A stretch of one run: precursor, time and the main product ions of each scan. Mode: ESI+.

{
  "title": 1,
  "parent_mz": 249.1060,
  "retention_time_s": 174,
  "mzs": [84.0453,130.0714,131.0827,133.0990,159.0786,160.0971,162.0961,170.0706,171.0772,172.9656,175.0217,186.0349,187.0782,188.0796,190.0686,190.0937,197.0469,199.0760,211.0539,216.0845,221.0279,222.1201,234.0836,234.1661],
  "intensities": [46,50,79,42,75,17,10,33,27,47,34,48,100,29,14,31,32,44,6,26,38,19,49,16]
}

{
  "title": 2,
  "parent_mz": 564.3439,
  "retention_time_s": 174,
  "mzs": [133.0849,151.0416,263.1698,267.1485,273.0323,280.0251,323.0121,328.2104,343.0717,345.0070,420.0785,426.4336,431.7672,440.2624,449.6758,455.9713,475.0092,482.4634,491.0576,493.2798,494.8318,496.0337,505.1266,507.5111,516.1090,517.2798,518.8644,526.5067,529.0560,530.0697,545.2247,547.3263,548.3570,564.3514],
  "intensities": [33,34,19,22,14,25,20,30,13,30,37,41,12,48,7,37,34,36,13,31,20,11,22,32,20,23,25,17,49,16,29,36,6,100]
}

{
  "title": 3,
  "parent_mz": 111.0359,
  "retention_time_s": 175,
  "mzs": [87.0021,88.0219,97.0290,99.0111,100.0332],
  "intensities": [43,100,74,35,45]
}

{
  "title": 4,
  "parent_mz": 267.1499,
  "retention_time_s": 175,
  "mzs": [99.0409,139.0736,151.0754,159.0794,178.0238,178.0731,187.0747,188.1032,196.9489,204.0834,204.9331,205.0787,206.0910,223.0584,227.9419,231.1269,231.1927,237.0421,245.0296,248.0982,249.1130,249.1466,250.1168,251.0760,251.1194,265.1942],
  "intensities": [17,14,15,18,20,21,48,21,13,17,13,13,10,11,12,12,16,11,16,16,100,35,33,11,14,7]
}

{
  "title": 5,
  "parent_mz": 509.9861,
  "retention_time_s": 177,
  "mzs": [95.0134,134.9908,146.0723,167.0749,199.1098,212.9062,215.0578,219.1008,265.0682,266.0467,285.1117,296.9342,299.3453,301.1069,312.1924,315.0839,352.9681,354.0679,356.8281,367.0992,368.1969,369.1538,392.8234,419.0009,425.1050,435.1489,498.4858,498.5700,499.0045,500.7667,506.6124,507.4905,507.9811,508.1798,508.3376,508.4099],
  "intensities": [45,23,39,52,33,9,22,31,27,38,25,17,44,20,30,29,37,29,58,30,42,28,23,39,34,15,100,15,28,15,8,75,42,37,27,12]
}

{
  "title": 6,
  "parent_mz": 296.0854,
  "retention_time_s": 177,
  "mzs": [128.1052,133.0862,165.0673,167.0503,172.0377,175.1428,177.1134,178.1142,181.0492,182.0604,188.9823,194.0574,198.8534,199.0653,202.0460,202.1030,214.9051,216.1183,220.9798,237.0232,239.0644,240.0295,253.0350,258.0827,260.9161,279.0576,279.1376,284.1827,288.0745,294.1452],
  "intensities": [31,100,24,33,4,17,18,25,52,22,28,26,20,12,44,63,6,9,26,22,24,26,21,29,33,25,31,32,44,29]
}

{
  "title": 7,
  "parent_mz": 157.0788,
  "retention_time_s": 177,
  "mzs": [115.9667,120.9775,129.9805,142.9836,154.9536,157.0812],
  "intensities": [17,17,13,24,13,100]
}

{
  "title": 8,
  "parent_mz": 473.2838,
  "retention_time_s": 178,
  "mzs": [89.0574,103.0750,131.0439,131.0768,133.0843,134.0885,147.1006,148.0999,177.1112,177.1393,178.1173,190.1675,191.1257,191.1642,193.1321,195.1218,219.1185,221.1394,223.0265,265.1678,283.1705,297.2043,311.2594,317.1111,327.2115,338.9292,342.0873,368.0871,371.2281,372.2349,385.2384,415.1152,415.2163,427.1819,429.2692,451.3006],
  "intensities": [37,100,9,11,94,14,43,14,51,10,11,10,24,8,10,6,6,24,7,17,7,12,6,7,10,10,8,7,19,6,6,11,9,14,13,11]
}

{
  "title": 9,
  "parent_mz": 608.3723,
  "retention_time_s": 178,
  "mzs": [91.0752,132.0835,147.1084,177.1140,283.1769,295.0869,299.8379,329.0544,358.9038,419.0812,422.1273,440.8239,446.8532,464.2058,469.7966,477.1414,489.1058,504.1681,520.4164,562.2961,563.1844,565.0360,573.2188,575.7393,576.2670,591.3700,591.5599,592.3462,592.9489,593.3743,594.2305,602.8217,602.9128,605.2137,606.2225,608.3788],
  "intensities": [11,14,11,10,10,12,6,7,14,11,7,10,9,6,11,9,7,7,5,11,8,8,4,8,8,48,6,16,10,4,5,10,4,15,7,100]
}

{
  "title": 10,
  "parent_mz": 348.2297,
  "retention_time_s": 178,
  "mzs": [121.1007,135.0030,175.0762,185.0493,196.1980,203.1316,205.1193,229.1440,230.1471,237.0898,250.0726,255.1446,276.8972,286.1659,289.2101,313.0267,313.1313,319.9070,326.1492,331.8540,341.1075,346.2280],
  "intensities": [6,8,10,11,4,7,9,100,42,9,15,4,8,7,12,10,8,12,21,6,10,4]
}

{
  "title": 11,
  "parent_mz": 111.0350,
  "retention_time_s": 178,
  "mzs": [90.5221,92.9843,99.5303],
  "intensities": [36,28,100]
}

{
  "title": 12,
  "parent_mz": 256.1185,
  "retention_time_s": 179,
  "mzs": [163.0254,180.1099,181.0812,189.0364,207.0543,215.0638,239.0855,243.9792,246.2820,251.0735],
  "intensities": [100,94,65,32,39,89,50,14,10,17]
}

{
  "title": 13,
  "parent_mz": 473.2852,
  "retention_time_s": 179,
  "mzs": [87.0414,89.0549,103.0700,104.0766,131.0720,133.0866,137.0586,147.1058,151.1117,177.1111,190.1768,191.1244,209.0149,209.1305,223.0628,268.0559,269.8683,283.1746,298.1244,300.9715,327.2003,328.1048,341.2203,344.1566,370.8993,380.4642,393.8130,413.1544,413.4144,433.9068,436.3929,446.8511],
  "intensities": [46,37,46,51,25,83,35,91,45,100,5,30,38,41,27,35,44,51,20,29,36,11,20,22,32,32,20,57,24,38,11,26]
}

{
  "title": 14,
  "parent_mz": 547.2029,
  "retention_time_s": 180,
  "mzs": [103.0702,133.9697,157.0773,205.0450,295.0435,296.1339,313.2058,325.0937,325.8032,325.9866,339.0203,348.1008,353.2339,357.3986,370.8760,388.8115,388.9049,393.8163,403.2771,420.0093,424.1759,427.7069,446.0124,449.4201,463.2202,513.7939,526.4938,528.2460,537.4955,538.5233,545.1948,545.2797],
  "intensities": [62,68,71,61,71,63,72,62,44,48,76,82,31,22,55,62,63,81,90,100,100,69,54,15,74,39,59,26,62,62,28,40]
}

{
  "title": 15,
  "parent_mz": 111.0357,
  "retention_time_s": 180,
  "mzs": [79.0278,96.0111,99.9982],
  "intensities": [18,80,100]
}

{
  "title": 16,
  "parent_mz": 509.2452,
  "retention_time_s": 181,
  "mzs": [175.0838,181.0448,181.1354,234.9491,249.1186,262.1421,291.0865,303.1029,306.8705,316.1290,317.9254,321.9286,332.9734,343.0974,367.1065,395.8112,399.0482,410.1147,433.9861,444.8391,451.2563,452.2473,456.8420,461.8973,470.8721,485.1238,490.8486,498.4988,498.9905,499.4842,505.3436,506.1973,506.2596,506.3137,507.2685,507.4964],
  "intensities": [16,15,26,20,18,20,17,18,20,18,15,34,14,16,31,28,30,18,20,14,19,8,20,18,21,17,32,36,43,19,8,31,13,14,25,100]
}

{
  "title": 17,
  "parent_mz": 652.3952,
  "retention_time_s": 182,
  "mzs": [89.0550,133.0821,175.9863,177.1093,181.0479,201.1220,247.9212,254.9437,279.1040,286.9772,379.8232,382.9555,383.0266,411.8221,415.0076,523.0745,556.9169,559.3239,579.1353,593.2798,593.9296,607.5905,608.1490,625.1725,635.3809,635.4177,638.1761,652.4022],
  "intensities": [15,19,9,21,9,17,9,3,10,3,2,12,8,6,15,11,14,6,7,7,17,13,14,10,45,17,8,100]
}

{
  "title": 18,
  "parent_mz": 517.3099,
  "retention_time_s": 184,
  "mzs": [89.0571,103.0743,117.0870,131.0687,133.0833,134.0784,147.1014,148.1038,168.0374,177.1152,195.1200,197.1440,203.1340,209.1185,211.0935,230.9189,235.1635,254.1820,279.1746,310.1942,323.2007,327.2012,336.8333,368.2288,372.9233,384.0692,386.1756,389.8745,395.9893,399.0396,429.2634,473.2931,485.2971,497.0678,510.0009,510.2515],
  "intensities": [30,100,11,7,46,8,67,11,8,29,10,8,7,9,9,8,17,9,9,7,6,7,9,7,10,9,7,7,12,9,8,8,7,13,6,8]
}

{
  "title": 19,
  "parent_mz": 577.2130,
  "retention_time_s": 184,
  "mzs": [107.0839,151.0370,167.0679,178.0813,205.0874,208.1040,226.0839,255.0184,269.1312,269.1757,323.1626,349.1019,389.1176,401.1823,441.4750,463.1630,477.0626,484.1366,502.8129,531.5010,545.4996,548.3627,551.1599,558.1151,559.3311,563.1055,568.1358,575.1503,575.2078,575.2687],
  "intensities": [23,4,15,14,9,9,16,13,14,18,14,13,17,16,10,21,10,9,13,13,15,23,13,12,23,6,10,14,100,22]
}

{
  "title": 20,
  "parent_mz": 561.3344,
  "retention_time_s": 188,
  "mzs": [89.0594,103.0737,104.0780,131.0674,133.0857,133.1091,134.0916,147.1009,148.1032,177.1099,191.1263,219.1194,221.1386,235.1985,236.1570,239.1499,265.1539,280.2414,284.1774,297.1861,298.1876,307.0290,327.2087,328.2057,356.0362,357.0919,381.1598,391.1314,395.9755,417.0657,429.2644,455.2862,459.2841,460.0948,507.5080,531.7900],
  "intensities": [22,91,29,11,51,9,12,100,11,55,27,9,31,9,8,18,20,9,10,13,17,9,10,10,12,9,10,8,15,9,11,9,13,11,14,10]
}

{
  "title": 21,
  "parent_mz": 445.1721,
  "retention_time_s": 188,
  "mzs": [133.1054,145.0135,166.0922,176.0389,179.0034,233.0676,233.9168,258.9404,259.0884,264.1620,282.1407,289.1533,298.0135,298.1276,300.1763,302.0909,325.0721,334.9151,348.9111,353.1411,354.8921,376.9180,380.8670,393.2286,407.3415,407.9941,410.0073,413.9054,424.2407,424.8893,426.8328,430.1614,437.2921,443.1206,443.1800,443.2364],
  "intensities": [3,4,11,11,9,9,11,10,8,11,8,8,11,10,8,4,9,8,10,13,13,8,8,9,4,14,14,12,11,7,7,9,4,8,11,100]
}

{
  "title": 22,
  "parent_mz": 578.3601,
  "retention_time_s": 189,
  "mzs": [87.0404,103.0731,104.0779,121.0332,133.0854,147.1000,177.1159,191.1235,207.0519,221.1384,235.1538,248.1441,314.8477,330.3219,331.0739,393.2161,413.1514,415.0079,429.2634,430.4041,437.0017,480.9757,484.8244,492.1157,507.2014,513.1584,513.3000,517.2931,517.3569,528.1531,538.4561,561.2582,561.3480,562.3448,575.1325,576.1983],
  "intensities": [11,31,11,9,29,13,22,14,14,10,19,7,9,12,8,8,8,7,11,9,11,8,10,8,7,8,7,7,8,8,7,7,100,51,7,8]
}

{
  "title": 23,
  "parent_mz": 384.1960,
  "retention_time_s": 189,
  "mzs": [83.0908,89.0568,89.0808,134.0900,160.0030,167.0385,179.0631,193.0848,197.0216,219.0761,223.0295,240.9264,248.9328,258.7908,260.1229,261.7110,280.8799,286.9525,307.0468,330.2067,331.1835,336.9346,353.9507,359.6821,360.1867,364.9505,365.1859,367.2033,373.1303,382.1971],
  "intensities": [100,64,75,73,80,81,37,69,57,30,74,74,42,18,42,31,80,90,51,59,82,22,65,54,54,71,56,62,46,74]
}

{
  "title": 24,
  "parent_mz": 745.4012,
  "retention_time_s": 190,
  "mzs": [248.0688,321.1984,392.3823,393.1154,401.1715,430.7793,471.7528,482.2647,525.2556,531.3271,537.5692,545.0970,551.1509,558.8158,578.5555,586.8051,590.7314,606.2173,606.6578,608.7259,612.7681,616.7252,642.7081,658.4078,661.0528,662.0116,709.0252,713.3965,717.3881,727.2505,740.4581,743.2733,743.3989],
  "intensities": [42,44,13,100,44,52,54,46,27,40,47,29,24,34,50,41,41,56,17,44,37,97,24,59,62,51,24,40,24,48,36,85,40]
}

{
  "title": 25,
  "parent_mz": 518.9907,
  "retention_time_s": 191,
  "mzs": [123.1198,227.9270,325.1004,330.9521,332.4072,340.9331,341.1646,354.8029,368.8144,377.1968,389.0111,395.4826,423.9707,425.0005,442.1589,442.9940,443.8307,451.4922,458.3092,463.1217,467.1900,467.3130,468.8502,493.0229,498.4994,498.9910,507.5025,507.6507,507.8700],
  "intensities": [34,37,53,72,57,37,6,37,66,24,43,40,18,26,33,55,34,64,28,53,65,46,49,31,100,51,43,10,46]
}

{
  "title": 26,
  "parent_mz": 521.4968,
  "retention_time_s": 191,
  "mzs": [145.0486,175.0759,181.0487,199.0961,205.0033,227.0028,255.0981,268.0214,275.1437,306.8675,331.1437,344.9537,363.2610,365.1693,369.1308,374.8124,379.4149,388.9076,392.8235,401.0783,426.8286,437.9335,451.4790,451.9574,455.0176,459.2447,466.0605,498.4976,498.6514,498.9811,501.3099,503.3042,507.4905,509.5052,510.0031,518.2884],
  "intensities": [54,44,24,21,26,31,18,43,38,19,29,33,21,17,24,24,32,18,28,22,24,25,31,24,24,23,25,77,26,20,29,27,100,28,18,28]
}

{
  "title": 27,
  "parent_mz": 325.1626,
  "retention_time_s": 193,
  "mzs": [103.0353,111.1108,115.0392,181.0509,193.0579,215.9484,245.0983,260.9655,274.0808,280.0790,284.9546,289.0659,323.2519],
  "intensities": [92,100,85,72,81,96,97,67,58,96,82,90,42]
}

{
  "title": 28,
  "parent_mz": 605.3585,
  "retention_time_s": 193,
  "mzs": [131.0648,133.0858,135.0554,147.1095,221.1322,229.1584,231.0684,237.1389,253.1543,281.0007,281.0893,290.0599,297.1504,314.8750,335.8408,337.0985,347.0542,371.2659,373.2192,377.8232,396.8556,397.0811,406.2587,415.0949,432.7566,437.0021,441.1569,455.9988,474.9573,486.8031,550.0963,550.4653,558.4220,561.1422,568.3542,603.1986],
  "intensities": [7,10,8,17,16,12,10,8,9,9,10,9,9,10,9,7,7,8,7,9,10,9,8,10,14,16,17,10,9,10,16,8,10,12,10,100]
}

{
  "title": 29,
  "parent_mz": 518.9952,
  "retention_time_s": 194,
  "mzs": [95.0070,140.0632,165.0644,171.0150,193.1239,235.9093,246.1283,249.0859,279.0432,299.1425,320.0620,345.8050,352.8706,355.3292,397.1220,407.2034,410.8179,411.1474,411.8710,424.9546,429.1503,433.2585,447.1653,473.7500,487.2644,493.2548,495.2398,495.7438,496.2265,498.4933,499.1581,502.3419,507.5028,508.7058,510.5012,516.7661],
  "intensities": [32,28,32,35,28,34,36,34,30,34,37,51,29,36,32,37,38,37,35,47,37,28,42,44,48,38,76,89,37,96,30,44,100,40,50,38]
}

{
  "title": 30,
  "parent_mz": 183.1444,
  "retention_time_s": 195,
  "mzs": [100.0725,100.9919,104.9890,112.9897,113.9611,128.9844,141.9532,156.1379,157.1373,159.9716,160.0006,165.0027,166.1333,177.9754,183.1483],
  "intensities": [8,5,7,8,4,7,6,100,10,8,4,8,6,4,80]
}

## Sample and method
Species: Homo sapiens
Instrument: maXis
Run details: clinical group: healthy; extract: ethanol-water 1:1; method: C18 reverse phase, ESI positive, maXis; material: facial skin swab
Dataset: Shiseido skin samples
MassIVE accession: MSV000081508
